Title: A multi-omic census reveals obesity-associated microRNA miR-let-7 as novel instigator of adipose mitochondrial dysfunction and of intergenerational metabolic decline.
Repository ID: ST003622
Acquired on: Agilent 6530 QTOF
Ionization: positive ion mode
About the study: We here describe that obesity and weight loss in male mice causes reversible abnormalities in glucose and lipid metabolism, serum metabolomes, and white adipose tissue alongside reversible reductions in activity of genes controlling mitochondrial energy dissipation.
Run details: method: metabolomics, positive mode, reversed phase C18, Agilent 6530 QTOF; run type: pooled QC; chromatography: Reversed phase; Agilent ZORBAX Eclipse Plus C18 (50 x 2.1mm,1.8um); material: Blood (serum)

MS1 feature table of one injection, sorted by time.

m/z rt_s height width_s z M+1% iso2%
216.9397 165 3.4e2 2 - - -
143.9597 165 9.8e2 32 - - -
293.7011 165 6.7e2 3 - - -
147.1074 165 5.7e2 3 - - -
233.9714 165 5.0e2 2 - - -
233.0238 165 3.9e2 2 - - -
148.0958 165 1.1e3 4 - - -
149.9845 165 1.0e3 4 - - -
88.9814 165 6.7e2 13 - - -
287.8901 165 5.4e2 12 - - -
163.0793 165 4.4e2 4 - - -
80.9471 165 3.8e2 5 - - -
49.9883 165 2.9e2 3 - - -
152.0259 166 6.3e2 5 - - -
64.0811 166 4.8e2 3 - - -
109.9434 166 8.7e2 7 - - -
717.1244 166 5.8e2 30 - - -
137.9629 166 5.3e2 7 - - -
184.9856 166 1.6e3 33 - - -
236.9383 166 1.0e3 5 - - -
138.9676 166 7.2e2 7 - - -
226.1043 166 7.0e2 4 - - -
185.9872 166 5.4e2 3 - - -
104.0682 166 5.0e2 6 - - -
177.9595 166 4.4e2 5 - - -
223.9893 167 1.6e3 19 - - -
143.9579 167 9.7e2 2 - - -
182.0882 167 6.3e2 3 - - -
85.0285 167 5.9e2 8 - - -
96.9613 167 1.6e3 22 - - -
146.0742 167 1.2e3 13 - - -
257.9658 167 1.1e3 4 - - -
102.1264 167 8.6e2 5 - - -
148.0924 167 7.1e2 3 - - -
265.0186 167 6.8e2 17 - - -
99.0464 167 5.3e2 5 - - -
147.1126 167 4.1e2 3 - - -
123.0587 167 1.1e3 2 - - -
197.9990 167 8.8e2 7 - - -
234.9977 167 6.3e2 4 - - -
